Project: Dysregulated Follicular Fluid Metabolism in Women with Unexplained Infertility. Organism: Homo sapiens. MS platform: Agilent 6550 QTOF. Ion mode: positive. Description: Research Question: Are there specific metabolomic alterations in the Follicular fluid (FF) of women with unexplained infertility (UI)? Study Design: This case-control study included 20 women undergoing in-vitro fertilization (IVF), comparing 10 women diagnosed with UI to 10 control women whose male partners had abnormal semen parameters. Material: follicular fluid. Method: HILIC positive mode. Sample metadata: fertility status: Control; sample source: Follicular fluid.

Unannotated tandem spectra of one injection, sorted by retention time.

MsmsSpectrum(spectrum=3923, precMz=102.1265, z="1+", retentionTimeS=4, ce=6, msms=[(102.1264, 999), (100.0748, 33), (100.0391, 16), (100.1120, 13)])

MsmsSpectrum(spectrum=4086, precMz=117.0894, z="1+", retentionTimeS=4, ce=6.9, msms=[(114.0903, 999), (115.0919, 74), (115.1191, 64), (112.0834, 63), (108.0884, 60), (107.0711, 56), (107.0585, 55), (114.0664, 52), (100.1090, 51), (110.0579, 43), (114.1256, 36)])

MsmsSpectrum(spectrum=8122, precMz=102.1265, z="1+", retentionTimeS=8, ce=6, msms=[(102.1264, 999), (100.0819, 9)])

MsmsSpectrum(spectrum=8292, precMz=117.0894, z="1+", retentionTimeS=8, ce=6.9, msms=[(114.0900, 999), (115.1198, 110), (110.0590, 103), (112.0734, 87), (115.0928, 62), (108.0790, 39), (111.0992, 38), (117.0879, 38), (101.1057, 35), (107.0799, 33), (113.0755, 26)])

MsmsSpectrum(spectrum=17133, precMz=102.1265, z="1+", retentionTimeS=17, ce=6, msms=[(102.1262, 999), (100.0743, 21), (100.0912, 6)])

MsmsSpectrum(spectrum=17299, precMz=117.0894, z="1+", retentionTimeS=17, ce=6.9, msms=[(114.0904, 999), (115.1215, 180), (115.0926, 97), (114.0666, 48), (113.0696, 44), (107.0842, 42), (106.0631, 42), (114.1259, 32), (101.0056, 30), (109.0858, 25), (112.0757, 21)])

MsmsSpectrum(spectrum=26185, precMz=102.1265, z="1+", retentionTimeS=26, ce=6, msms=[(102.1264, 999), (100.1106, 23), (100.0856, 9), (100.0737, 8)])

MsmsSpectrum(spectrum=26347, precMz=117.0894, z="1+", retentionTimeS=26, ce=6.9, msms=[(114.0895, 999), (115.0914, 76), (113.0760, 60), (115.0537, 45), (100.0744, 44), (110.0571, 31), (108.0772, 28), (104.0458, 28), (112.1110, 26), (110.0818, 25), (111.0883, 23), (115.1215, 23), (109.0351, 21), (103.0526, 20)])

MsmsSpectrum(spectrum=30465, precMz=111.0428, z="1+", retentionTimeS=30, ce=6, msms=[(111.0430, 999), (108.0788, 214), (109.0788, 57), (107.0593, 32), (100.0737, 14), (109.0369, 12), (109.0494, 12), (100.1105, 10), (107.0836, 9)])

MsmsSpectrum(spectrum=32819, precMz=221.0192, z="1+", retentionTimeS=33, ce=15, msms=[(217.1677, 999), (160.1103, 330), (218.1704, 198), (217.1023, 109), (134.0942, 85), (218.2106, 44), (206.0935, 44), (198.1230, 43), (207.1006, 42), (125.0691, 41), (113.1057, 40), (142.0947, 40), (100.1091, 40), (127.0848, 34)])

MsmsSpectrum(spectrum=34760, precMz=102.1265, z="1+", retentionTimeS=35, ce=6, msms=[(102.1264, 999), (100.1102, 11)])

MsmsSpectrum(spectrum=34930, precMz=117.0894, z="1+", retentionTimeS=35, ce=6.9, msms=[(114.0895, 999), (115.1209, 212), (115.0848, 145), (112.0738, 97), (101.1076, 71), (113.1028, 67), (115.0521, 65), (111.0405, 57), (107.0584, 48), (100.1108, 48), (114.1259, 44), (103.0527, 33), (111.0890, 32), (105.0677, 28)])

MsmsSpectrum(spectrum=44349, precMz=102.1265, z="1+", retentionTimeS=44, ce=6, msms=[(102.1266, 999), (100.0354, 6)])

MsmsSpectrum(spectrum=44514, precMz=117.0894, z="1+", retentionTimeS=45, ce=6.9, msms=[(114.0895, 999), (106.0630, 90), (115.1219, 87), (115.0918, 86), (112.0752, 47), (110.0583, 45), (102.0328, 41), (117.0880, 41), (112.1084, 38), (109.0908, 37), (102.1054, 33), (107.0554, 22), (111.0882, 21)])

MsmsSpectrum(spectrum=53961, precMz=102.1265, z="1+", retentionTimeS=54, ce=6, msms=[(102.1264, 999), (100.0788, 15), (100.1098, 7)])

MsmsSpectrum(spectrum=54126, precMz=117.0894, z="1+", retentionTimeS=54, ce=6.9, msms=[(114.0893, 999), (115.1201, 150), (112.0447, 76), (115.0925, 58), (110.0605, 47), (114.0635, 39), (101.1089, 36), (109.1003, 30), (100.1120, 26), (107.0583, 25), (107.0815, 24)])

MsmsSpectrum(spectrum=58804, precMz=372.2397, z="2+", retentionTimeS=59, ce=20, msms=[(372.2394, 999), (294.3115, 139), (221.0199, 139), (368.4212, 130), (364.1877, 120), (369.2943, 113), (369.1345, 104), (362.1698, 93), (296.3279, 90), (279.1334, 83), (266.9964, 83), (114.1260, 73), (110.0948, 68), (129.1366, 63)])

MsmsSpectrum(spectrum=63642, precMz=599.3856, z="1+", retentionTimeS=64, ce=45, msms=[(195.0632, 999), (174.0898, 791), (397.2082, 80), (236.1254, 80), (365.1826, 68), (192.0999, 67), (102.0901, 54), (448.1925, 43), (175.0926, 42), (196.0663, 39), (167.0681, 35), (160.0733, 32), (200.1047, 32), (336.1558, 31)])

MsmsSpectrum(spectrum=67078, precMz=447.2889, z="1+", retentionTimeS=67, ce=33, msms=[(437.1902, 999), (438.1927, 229), (119.0840, 80), (447.2883, 73), (303.1165, 45), (439.1948, 31), (135.0780, 23)])

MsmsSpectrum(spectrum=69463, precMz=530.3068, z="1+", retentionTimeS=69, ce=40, msms=[(102.0899, 999), (116.1057, 815), (521.2513, 523), (101.1055, 168), (525.2821, 168), (133.0846, 158), (119.0836, 149), (522.2532, 139), (117.1077, 120), (282.2741, 104), (146.1156, 103), (111.0425, 95), (135.0780, 62), (523.2532, 47)])

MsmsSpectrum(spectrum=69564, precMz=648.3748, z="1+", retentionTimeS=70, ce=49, msms=[(133.0842, 999), (111.0423, 702), (230.2454, 432), (102.0894, 175), (155.0688, 152), (227.1966, 120), (115.0840, 103), (127.0734, 100), (113.0581, 100), (125.0579, 91), (128.0588, 86), (221.0207, 82), (128.9484, 82), (141.0986, 81)])

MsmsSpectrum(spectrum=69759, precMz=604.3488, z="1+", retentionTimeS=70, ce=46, msms=[(195.0630, 999), (174.0896, 739), (189.1005, 96), (133.0845, 86), (102.0904, 78), (196.0658, 74), (365.1822, 71), (175.0928, 70), (397.2083, 68), (192.1005, 65), (236.1241, 56), (448.1902, 52), (160.0726, 52), (167.0679, 51)])

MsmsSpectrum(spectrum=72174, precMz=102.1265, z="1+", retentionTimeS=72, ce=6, msms=[(102.1265, 999), (100.0744, 50), (100.1101, 27), (100.0090, 5)])

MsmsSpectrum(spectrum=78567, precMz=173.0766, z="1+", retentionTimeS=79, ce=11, msms=[(171.0895, 999), (173.0760, 547), (126.0898, 162), (169.0734, 154), (114.0896, 145), (118.0630, 95), (158.0595, 86), (171.1547, 84), (117.0524, 84), (170.1233, 67), (143.1161, 56), (104.0680, 55), (112.0736, 51), (111.0424, 47)])

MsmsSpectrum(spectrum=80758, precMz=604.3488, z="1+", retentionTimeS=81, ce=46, msms=[(195.0626, 999), (174.0892, 753), (189.1004, 596), (133.0844, 231), (111.0419, 116), (196.0647, 99), (192.0994, 83), (125.0582, 83), (175.0933, 72), (310.3071, 70), (448.1918, 67), (152.0443, 60), (160.0737, 57), (190.1036, 56)])

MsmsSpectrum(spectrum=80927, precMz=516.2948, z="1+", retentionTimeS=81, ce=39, msms=[(511.3118, 999), (133.0843, 408), (102.0905, 343), (381.2513, 269), (111.0428, 236), (512.3187, 193), (493.3036, 124), (301.1151, 115), (437.2396, 108), (101.1083, 104), (125.0576, 102), (221.0191, 87), (509.3016, 84), (513.3150, 83)])

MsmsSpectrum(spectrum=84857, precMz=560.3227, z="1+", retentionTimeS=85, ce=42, msms=[(133.0838, 999), (310.3079, 758), (221.0190, 697), (282.2758, 634), (311.3100, 455), (111.0409, 392), (134.0688, 330), (195.9666, 260), (125.0576, 259), (189.1003, 228), (141.1001, 212), (115.0846, 204), (222.0238, 203), (172.1407, 178)])

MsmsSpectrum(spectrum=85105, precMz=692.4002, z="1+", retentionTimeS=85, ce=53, msms=[(111.0424, 999), (133.0840, 929), (221.0183, 912), (189.0989, 765), (195.9675, 461), (132.9841, 440), (235.0593, 401), (495.2604, 385), (171.0888, 316), (112.8942, 309), (261.0093, 274), (253.9264, 271), (139.0844, 260), (131.1153, 227)])

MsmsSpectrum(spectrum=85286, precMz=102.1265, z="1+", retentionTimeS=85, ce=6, msms=[(102.1263, 999), (100.0747, 126), (100.1097, 37), (100.0494, 13)])

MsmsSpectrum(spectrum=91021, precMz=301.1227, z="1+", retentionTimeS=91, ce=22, msms=[(160.1313, 999), (301.1221, 461), (102.0902, 170), (142.1207, 146), (161.1349, 79), (106.0853, 74), (284.2921, 55), (132.9865, 42), (296.3263, 38), (100.0752, 37), (150.0753, 33), (237.0135, 33), (135.0063, 29), (129.0304, 27)])

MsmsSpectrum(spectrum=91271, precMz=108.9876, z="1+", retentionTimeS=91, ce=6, msms=[(108.9875, 999), (107.0476, 51), (106.0641, 28), (107.0700, 14), (106.0099, 13), (106.0824, 6)])

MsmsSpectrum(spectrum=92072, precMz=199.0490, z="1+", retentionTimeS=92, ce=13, msms=[(102.0902, 999), (146.1153, 72), (123.1150, 57), (103.0934, 54), (199.0484, 39)])

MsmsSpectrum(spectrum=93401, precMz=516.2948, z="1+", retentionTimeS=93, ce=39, msms=[(511.3116, 999), (133.0842, 603), (102.0903, 338), (221.0190, 314), (512.3117, 302), (111.0423, 180), (235.0582, 174), (381.2514, 169), (501.3678, 152), (266.1051, 144), (143.0807, 143), (283.2581, 143), (301.1175, 139), (161.0176, 127)])

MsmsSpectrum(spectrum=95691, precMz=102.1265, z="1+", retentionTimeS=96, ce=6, msms=[(102.1266, 999), (100.1089, 33), (100.0739, 17)])

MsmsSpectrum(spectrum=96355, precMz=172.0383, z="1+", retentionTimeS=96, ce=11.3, msms=[(112.0743, 999), (158.0616, 967), (169.0727, 503), (172.0376, 408), (114.0891, 324), (118.0626, 282), (108.0407, 195), (170.1242, 187), (129.1007, 183), (108.9881, 169), (111.0408, 150), (168.0565, 145), (143.0141, 122), (126.0883, 121)])

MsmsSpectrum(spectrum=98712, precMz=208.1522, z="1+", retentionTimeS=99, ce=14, msms=[(202.1782, 999), (102.0901, 883), (203.1812, 152), (103.0930, 78), (208.1517, 60), (146.1152, 59), (123.1152, 45), (124.1178, 20), (204.1843, 20)])

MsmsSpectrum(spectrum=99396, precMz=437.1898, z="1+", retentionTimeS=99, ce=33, msms=[(102.0901, 999), (437.1891, 687), (433.2007, 351), (221.0182, 263), (119.0832, 252), (123.1146, 227), (429.3124, 190), (281.1482, 172), (127.0855, 150), (141.1003, 145), (113.1051, 145), (238.1078, 110), (135.0773, 91), (434.2011, 88)])

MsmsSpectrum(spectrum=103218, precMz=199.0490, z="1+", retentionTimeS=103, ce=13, msms=[(102.0902, 999), (199.0493, 74), (103.0929, 70), (123.1146, 55), (146.1160, 45)])

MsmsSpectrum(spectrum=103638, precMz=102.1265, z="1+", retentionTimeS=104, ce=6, msms=[(102.1263, 999), (100.0795, 15), (100.1088, 7)])

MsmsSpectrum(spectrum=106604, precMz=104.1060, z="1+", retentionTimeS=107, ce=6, msms=[(104.1056, 999), (102.1263, 490), (102.0902, 111)])

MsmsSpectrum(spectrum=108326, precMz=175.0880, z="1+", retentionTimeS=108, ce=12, msms=[(158.0617, 999), (112.0743, 856), (171.1469, 618), (171.0890, 590), (172.1669, 186), (129.1006, 137), (114.0897, 124), (175.0868, 123), (159.0641, 119), (173.0740, 86), (160.0576, 75), (172.1514, 70), (113.0772, 56), (126.1256, 51)])

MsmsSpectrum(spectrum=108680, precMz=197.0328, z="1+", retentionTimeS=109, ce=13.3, msms=[(102.0901, 999), (146.0794, 374), (103.0932, 57), (123.1147, 55), (146.1156, 47)])

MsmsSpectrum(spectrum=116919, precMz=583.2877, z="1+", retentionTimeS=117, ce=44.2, msms=[(583.2874, 999), (133.0845, 99), (575.4094, 66), (111.0417, 57), (221.0183, 48), (310.3134, 41), (282.2769, 40), (235.0581, 38), (569.3073, 31), (112.8941, 30), (275.0293, 29), (102.0886, 27), (284.2925, 26), (275.0130, 23)])

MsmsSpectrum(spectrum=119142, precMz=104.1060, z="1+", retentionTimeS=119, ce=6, msms=[(104.1059, 999), (102.1256, 6)])

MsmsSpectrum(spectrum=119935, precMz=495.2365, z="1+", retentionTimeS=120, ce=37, msms=[(495.2365, 999), (487.3528, 48), (138.9044, 41), (157.0579, 25), (113.1051, 23), (102.0906, 22), (221.0192, 22), (189.1241, 20), (226.2470, 20), (283.1739, 20), (451.2906, 19), (493.3102, 19), (488.3579, 18), (155.0814, 18)])

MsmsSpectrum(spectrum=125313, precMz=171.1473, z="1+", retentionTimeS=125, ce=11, msms=[(158.0612, 999), (112.0746, 218), (171.1471, 215), (152.0679, 201), (159.0632, 82), (111.0428, 69), (134.0589, 61), (124.1099, 55), (169.0738, 54), (113.0776, 46), (120.0797, 41), (153.0721, 39), (168.1087, 35), (129.1006, 34)])

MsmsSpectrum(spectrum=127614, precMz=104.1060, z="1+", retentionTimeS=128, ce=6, msms=[(104.1060, 999), (104.1449, 49)])

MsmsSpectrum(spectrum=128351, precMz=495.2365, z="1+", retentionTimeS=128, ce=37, msms=[(495.2366, 999), (487.3547, 99), (221.0186, 68), (138.9034, 44), (151.0324, 35), (191.0302, 34), (238.1064, 33), (133.0822, 32), (285.1809, 26), (140.0927, 25), (141.1007, 22), (175.0850, 22), (307.1067, 22), (100.0737, 22)])

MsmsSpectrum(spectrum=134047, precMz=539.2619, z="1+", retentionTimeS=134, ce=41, msms=[(539.2614, 999), (282.2761, 622), (221.0198, 260), (531.3807, 198), (283.2800, 177), (235.0585, 131), (142.9363, 92), (112.8941, 75), (222.0198, 66), (311.2925, 66), (255.1629, 63), (148.9218, 62), (227.1966, 58), (114.8918, 55)])

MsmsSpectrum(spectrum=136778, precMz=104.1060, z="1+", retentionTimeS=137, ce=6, msms=[(104.1062, 999)])

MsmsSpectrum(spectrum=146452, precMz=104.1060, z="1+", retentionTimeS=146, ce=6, msms=[(104.1061, 999), (102.1267, 16)])

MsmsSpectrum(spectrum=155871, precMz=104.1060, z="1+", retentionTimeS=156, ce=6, msms=[(104.1061, 999), (102.1263, 13)])

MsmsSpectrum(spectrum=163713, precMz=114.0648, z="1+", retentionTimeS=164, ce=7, msms=[(114.0645, 999), (111.0423, 434), (112.0463, 54), (111.0891, 41), (112.0846, 34), (107.0585, 18), (111.0785, 14), (112.1109, 12), (107.0836, 9)])

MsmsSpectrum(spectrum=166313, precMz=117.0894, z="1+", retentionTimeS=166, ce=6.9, msms=[(114.0645, 999), (115.0676, 82), (114.0865, 51), (111.0895, 35), (115.1218, 32)])

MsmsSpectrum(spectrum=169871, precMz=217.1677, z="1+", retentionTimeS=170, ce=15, msms=[(114.0642, 999), (217.1676, 652), (160.1098, 102), (185.0898, 59), (215.0989, 56), (126.1002, 41), (115.0676, 39), (134.0947, 36), (157.0957, 36), (100.1107, 32), (213.1109, 32), (156.1015, 31), (161.1151, 29), (197.0529, 29)])

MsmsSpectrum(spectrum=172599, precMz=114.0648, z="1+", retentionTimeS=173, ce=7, msms=[(114.0649, 999), (111.0429, 32)])

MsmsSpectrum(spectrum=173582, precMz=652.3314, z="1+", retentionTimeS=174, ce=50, msms=[(114.0644, 999), (352.0519, 315), (147.1145, 307), (349.1299, 245), (282.2755, 220), (408.1133, 190), (136.0462, 160), (112.8946, 156), (350.1340, 88), (439.1985, 75), (221.0193, 73), (293.0672, 70), (133.0845, 68), (138.9044, 67)])

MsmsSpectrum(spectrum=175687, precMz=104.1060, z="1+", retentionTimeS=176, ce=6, msms=[(104.1060, 999), (102.1264, 42)])

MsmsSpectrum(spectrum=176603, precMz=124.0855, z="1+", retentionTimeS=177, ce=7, msms=[(124.0849, 999), (122.0943, 266), (112.0742, 43), (121.0838, 38), (108.0417, 37), (116.0688, 27), (116.0463, 26), (120.0533, 19), (116.1039, 19), (107.0506, 18), (112.0869, 15), (113.0830, 15), (114.0887, 15), (112.1108, 13)])

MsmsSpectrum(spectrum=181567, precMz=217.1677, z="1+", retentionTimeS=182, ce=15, msms=[(114.0645, 999), (217.1676, 84), (115.0681, 46), (160.1109, 20)])

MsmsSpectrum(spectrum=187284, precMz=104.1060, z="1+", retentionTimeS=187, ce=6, msms=[(104.1059, 999), (102.1261, 61)])

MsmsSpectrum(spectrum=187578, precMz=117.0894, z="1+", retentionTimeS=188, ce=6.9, msms=[(114.0649, 999), (115.0680, 52)])

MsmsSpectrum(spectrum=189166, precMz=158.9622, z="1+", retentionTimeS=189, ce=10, msms=[(114.0645, 999), (115.0672, 26), (111.0419, 21)])

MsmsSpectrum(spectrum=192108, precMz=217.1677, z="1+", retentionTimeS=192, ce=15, msms=[(114.0646, 999), (217.1675, 64), (115.0679, 36), (155.0771, 20)])

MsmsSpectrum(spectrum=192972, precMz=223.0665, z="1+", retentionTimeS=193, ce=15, msms=[(114.0646, 999), (217.1672, 44), (115.0678, 40), (155.0775, 28)])

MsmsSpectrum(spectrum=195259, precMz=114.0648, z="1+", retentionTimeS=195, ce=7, msms=[(114.0648, 999), (111.0412, 11)])

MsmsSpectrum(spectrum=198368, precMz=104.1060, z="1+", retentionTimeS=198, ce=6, msms=[(104.1057, 999), (102.1265, 103)])

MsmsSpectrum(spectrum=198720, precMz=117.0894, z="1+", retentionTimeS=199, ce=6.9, msms=[(114.0648, 999), (115.0677, 63)])

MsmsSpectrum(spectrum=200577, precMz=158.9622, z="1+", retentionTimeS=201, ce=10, msms=[(114.0644, 999), (115.0682, 20)])

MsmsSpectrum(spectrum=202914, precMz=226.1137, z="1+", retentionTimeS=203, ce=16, msms=[(114.0645, 999), (226.1138, 629), (223.0661, 132), (155.0778, 128), (115.0686, 61)])

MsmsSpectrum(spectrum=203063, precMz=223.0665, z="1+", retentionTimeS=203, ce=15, msms=[(114.0646, 999), (223.0660, 161), (217.1662, 117), (155.0769, 107), (160.1104, 45), (115.0692, 42)])

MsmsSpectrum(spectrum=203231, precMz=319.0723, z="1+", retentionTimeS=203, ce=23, msms=[(201.0846, 999), (319.0712, 614), (202.0885, 172), (179.0834, 69), (130.0961, 61), (114.0642, 58), (129.0636, 56), (314.2399, 41), (310.3015, 41), (165.9930, 32), (207.1235, 31), (141.1006, 31), (107.0453, 30), (234.9946, 30)])

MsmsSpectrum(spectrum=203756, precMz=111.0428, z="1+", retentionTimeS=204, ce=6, msms=[(111.0424, 999), (108.0799, 122), (109.0763, 96), (104.0687, 58), (109.0494, 28), (109.0989, 23), (108.0599, 22), (100.1089, 11)])

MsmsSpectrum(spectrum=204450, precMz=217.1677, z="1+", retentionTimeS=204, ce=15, msms=[(114.0645, 999), (217.1673, 185), (155.0768, 128), (115.0672, 43), (160.1099, 41)])

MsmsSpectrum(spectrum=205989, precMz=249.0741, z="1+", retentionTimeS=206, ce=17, msms=[(242.2810, 999), (142.1569, 590), (124.0849, 579), (136.0464, 270), (243.2851, 248), (186.2190, 247), (114.1264, 170), (184.2039, 152), (249.0729, 136), (100.1102, 120), (223.9745, 114), (108.0420, 113), (242.1251, 100), (225.0994, 90)])

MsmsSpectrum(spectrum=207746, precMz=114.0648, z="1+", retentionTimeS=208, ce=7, msms=[(114.0647, 999), (111.0425, 19), (112.0850, 12), (111.0307, 11), (109.0861, 10), (112.1110, 6)])

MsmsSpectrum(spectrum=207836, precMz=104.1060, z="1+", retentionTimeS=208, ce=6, msms=[(104.1058, 999), (102.1263, 168)])

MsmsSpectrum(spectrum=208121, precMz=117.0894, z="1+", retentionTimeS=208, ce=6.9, msms=[(114.0647, 999), (115.0677, 49)])

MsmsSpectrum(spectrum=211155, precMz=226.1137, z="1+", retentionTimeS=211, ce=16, msms=[(226.1136, 999), (114.0647, 752), (223.0664, 403), (155.0764, 233), (148.0815, 41), (127.9741, 33), (150.0738, 33), (115.0681, 30), (192.0813, 29), (126.1230, 29), (140.1178, 28), (217.0446, 28), (117.0559, 28), (172.1313, 27)])

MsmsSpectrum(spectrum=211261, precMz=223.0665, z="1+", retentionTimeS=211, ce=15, msms=[(114.0646, 999), (223.0657, 895), (155.0771, 325), (217.1688, 268), (160.1097, 105), (145.0874, 76), (217.1133, 71), (167.0777, 67), (116.0658, 63), (173.0719, 60), (115.0622, 59), (114.0926, 53), (162.1259, 47), (173.0866, 47)])

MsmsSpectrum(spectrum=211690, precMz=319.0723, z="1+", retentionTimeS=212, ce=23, msms=[(201.0847, 999), (319.0715, 353), (130.0963, 185), (147.0740, 109), (202.0870, 64), (129.0628, 58), (179.0846, 55), (127.0848, 42), (109.0426, 40), (100.1116, 36), (114.0639, 35), (221.0166, 32), (223.0649, 31), (310.3067, 30)])

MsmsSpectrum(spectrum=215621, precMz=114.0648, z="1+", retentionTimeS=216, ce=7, msms=[(114.0649, 999), (111.0418, 43), (111.0885, 16), (112.0860, 7), (110.0591, 7)])

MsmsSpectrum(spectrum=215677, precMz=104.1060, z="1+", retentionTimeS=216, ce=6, msms=[(104.1058, 999), (102.1264, 205)])

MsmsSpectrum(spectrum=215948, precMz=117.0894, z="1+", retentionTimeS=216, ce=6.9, msms=[(114.0646, 999), (115.0678, 77), (112.0847, 39)])

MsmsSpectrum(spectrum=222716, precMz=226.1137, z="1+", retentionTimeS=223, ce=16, msms=[(226.1130, 999), (223.0662, 500), (114.0643, 325), (155.0777, 268), (224.1219, 66), (224.0679, 60), (111.0893, 55), (221.0181, 55), (222.0862, 50), (189.1096, 49), (209.1079, 45), (132.1022, 40), (174.0887, 38), (221.0907, 37)])

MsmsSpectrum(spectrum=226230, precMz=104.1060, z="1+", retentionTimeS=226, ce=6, msms=[(104.1061, 999), (102.1263, 257)])

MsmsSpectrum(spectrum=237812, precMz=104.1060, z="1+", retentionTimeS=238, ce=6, msms=[(104.1057, 999), (102.1264, 352)])

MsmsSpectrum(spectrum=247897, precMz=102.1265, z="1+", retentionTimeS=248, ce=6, msms=[(102.1265, 999), (100.0747, 44), (100.1101, 19)])

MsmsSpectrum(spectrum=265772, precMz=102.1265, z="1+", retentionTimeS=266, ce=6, msms=[(102.1264, 999), (100.1099, 49)])

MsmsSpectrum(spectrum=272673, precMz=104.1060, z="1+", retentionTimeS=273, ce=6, msms=[(104.1059, 999), (102.1262, 347)])

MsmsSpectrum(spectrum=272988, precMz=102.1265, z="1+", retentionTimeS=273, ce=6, msms=[(102.1264, 999), (100.1098, 46), (100.0738, 15), (100.0493, 5)])
